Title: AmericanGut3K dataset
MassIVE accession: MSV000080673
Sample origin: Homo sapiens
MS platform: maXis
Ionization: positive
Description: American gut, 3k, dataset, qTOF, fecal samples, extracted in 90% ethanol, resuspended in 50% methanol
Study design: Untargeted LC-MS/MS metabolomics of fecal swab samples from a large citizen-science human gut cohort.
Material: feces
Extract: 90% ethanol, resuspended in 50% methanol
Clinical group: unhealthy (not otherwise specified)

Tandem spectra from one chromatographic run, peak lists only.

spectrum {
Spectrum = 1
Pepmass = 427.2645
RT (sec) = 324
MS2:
mz=121.9193 | I=5
mz=129.0999 | I=7
mz=131.0089 | I=8
mz=131.0834 | I=8
mz=139.1437 | I=7
mz=143.0572 | I=5
mz=211.2020 | I=6
mz=245.0495 | I=6
mz=254.2498 | I=5
mz=255.2274 | I=6
mz=285.2419 | I=100
mz=286.2383 | I=9
mz=287.2464 | I=11
mz=365.1967 | I=6
mz=402.8885 | I=6
mz=408.2463 | I=10
mz=425.2308 | I=7
mz=427.2581 | I=13
}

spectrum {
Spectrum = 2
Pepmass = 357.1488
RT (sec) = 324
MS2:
mz=85.0260 | I=5
mz=106.0735 | I=5
mz=145.1002 | I=5
mz=161.1291 | I=6
mz=177.1689 | I=10
mz=183.1717 | I=9
mz=199.1173 | I=6
mz=242.9415 | I=6
mz=267.1244 | I=4
mz=276.1489 | I=5
mz=295.2107 | I=6
mz=296.2518 | I=7
mz=312.1278 | I=4
mz=332.3136 | I=4
mz=333.1206 | I=5
mz=340.2342 | I=4
mz=355.2312 | I=5
mz=357.1478 | I=100
}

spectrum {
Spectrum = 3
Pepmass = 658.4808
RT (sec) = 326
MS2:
mz=115.0837 | I=9
mz=117.0912 | I=100
mz=170.9984 | I=10
mz=175.1345 | I=36
mz=212.1435 | I=9
mz=343.1316 | I=14
mz=349.2638 | I=15
mz=360.7045 | I=11
mz=373.1803 | I=10
mz=425.1293 | I=10
mz=467.4358 | I=9
mz=498.1567 | I=17
mz=557.1508 | I=13
mz=616.1799 | I=38
mz=616.2203 | I=10
mz=618.1862 | I=17
mz=640.2165 | I=10
mz=655.3300 | I=18
}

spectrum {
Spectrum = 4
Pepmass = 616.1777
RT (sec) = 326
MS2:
mz=204.9742 | I=37
mz=210.9157 | I=32
mz=225.9313 | I=41
mz=243.9396 | I=34
mz=245.9380 | I=92
mz=246.9213 | I=51
mz=267.9407 | I=43
mz=269.9348 | I=36
mz=287.9524 | I=52
mz=290.9320 | I=48
mz=331.9531 | I=36
mz=351.9625 | I=34
mz=413.9790 | I=34
mz=475.9912 | I=100
mz=498.1537 | I=52
mz=540.0054 | I=42
mz=557.1685 | I=36
mz=616.1749 | I=93
}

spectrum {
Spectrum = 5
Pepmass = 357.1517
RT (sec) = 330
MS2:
mz=85.0109 | I=5
mz=85.0308 | I=5
mz=87.0571 | I=5
mz=133.0996 | I=7
mz=144.1032 | I=5
mz=156.0827 | I=5
mz=159.9844 | I=5
mz=161.1392 | I=6
mz=172.9720 | I=5
mz=179.1035 | I=7
mz=235.0837 | I=6
mz=256.9445 | I=6
mz=291.1153 | I=5
mz=314.1841 | I=10
mz=323.2379 | I=8
mz=355.1985 | I=5
mz=355.2570 | I=9
mz=357.1486 | I=100
}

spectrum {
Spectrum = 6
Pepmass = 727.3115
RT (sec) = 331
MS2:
mz=175.0003 | I=9
mz=195.1048 | I=8
mz=225.1594 | I=12
mz=284.7266 | I=13
mz=285.1855 | I=11
mz=397.2359 | I=9
mz=413.2682 | I=20
mz=414.2663 | I=17
mz=423.3122 | I=9
mz=427.2143 | I=10
mz=560.1888 | I=8
mz=560.8303 | I=10
mz=607.2843 | I=8
mz=658.4361 | I=9
mz=667.2964 | I=25
mz=672.4496 | I=12
mz=725.3414 | I=20
mz=727.3159 | I=100
}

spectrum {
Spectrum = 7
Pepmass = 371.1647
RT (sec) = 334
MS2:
mz=91.0529 | I=8
mz=111.0432 | I=9
mz=145.1001 | I=12
mz=151.1134 | I=9
mz=155.1417 | I=7
mz=189.1606 | I=9
mz=197.1814 | I=8
mz=211.1749 | I=8
mz=213.0493 | I=7
mz=221.1887 | I=9
mz=249.1840 | I=8
mz=287.0419 | I=9
mz=288.9811 | I=8
mz=328.9980 | I=7
mz=345.2215 | I=19
mz=346.2131 | I=8
mz=369.2955 | I=11
mz=371.1623 | I=100
}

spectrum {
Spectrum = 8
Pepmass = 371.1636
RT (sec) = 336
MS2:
mz=90.0520 | I=8
mz=103.0466 | I=7
mz=120.0800 | I=7
mz=129.1062 | I=5
mz=145.1016 | I=6
mz=153.1225 | I=6
mz=179.1777 | I=6
mz=209.0578 | I=7
mz=231.1779 | I=9
mz=275.1466 | I=6
mz=311.1296 | I=6
mz=328.2029 | I=12
mz=329.1861 | I=7
mz=346.2050 | I=8
mz=349.0015 | I=12
mz=351.2434 | I=8
mz=352.2849 | I=7
mz=371.1602 | I=100
}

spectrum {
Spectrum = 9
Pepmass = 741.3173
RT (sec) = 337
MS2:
mz=197.0756 | I=10
mz=225.1088 | I=11
mz=239.1156 | I=9
mz=267.1160 | I=12
mz=269.1349 | I=22
mz=282.2847 | I=9
mz=285.1271 | I=18
mz=323.1438 | I=9
mz=328.1302 | I=43
mz=329.1341 | I=14
mz=395.1614 | I=51
mz=455.1876 | I=17
mz=456.1803 | I=11
mz=737.5020 | I=41
mz=738.5064 | I=36
mz=739.3201 | I=36
mz=739.5182 | I=18
mz=741.3164 | I=100
}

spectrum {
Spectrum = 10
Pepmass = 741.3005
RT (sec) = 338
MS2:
mz=242.1346 | I=20
mz=268.1125 | I=21
mz=269.1267 | I=25
mz=284.1367 | I=24
mz=297.1228 | I=13
mz=328.1283 | I=61
mz=356.1877 | I=14
mz=395.1681 | I=34
mz=396.1604 | I=31
mz=437.1698 | I=20
mz=455.1871 | I=28
mz=457.1823 | I=14
mz=737.5074 | I=100
mz=738.5063 | I=48
mz=739.3122 | I=29
mz=739.3502 | I=22
mz=739.4546 | I=20
mz=739.5082 | I=23
}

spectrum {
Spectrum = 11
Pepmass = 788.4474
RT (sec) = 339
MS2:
mz=87.0475 | I=9
mz=161.1369 | I=8
mz=185.1424 | I=9
mz=195.0030 | I=13
mz=299.2596 | I=11
mz=385.0912 | I=8
mz=402.2324 | I=10
mz=419.2179 | I=49
mz=420.2195 | I=19
mz=425.1733 | I=8
mz=436.1648 | I=8
mz=440.2839 | I=10
mz=462.2531 | I=100
mz=463.2556 | I=32
mz=463.2917 | I=20
mz=625.6765 | I=11
mz=644.8286 | I=8
mz=786.4766 | I=8
}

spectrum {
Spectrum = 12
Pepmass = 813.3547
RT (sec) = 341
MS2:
mz=159.1192 | I=15
mz=207.1092 | I=12
mz=227.1262 | I=12
mz=238.1703 | I=11
mz=269.1313 | I=13
mz=312.1944 | I=11
mz=341.2440 | I=11
mz=388.6911 | I=15
mz=573.2790 | I=13
mz=691.3255 | I=12
mz=693.3080 | I=12
mz=748.4831 | I=11
mz=753.3168 | I=27
mz=753.3689 | I=19
mz=754.3314 | I=20
mz=811.3612 | I=35
mz=811.5521 | I=14
mz=813.3601 | I=100
}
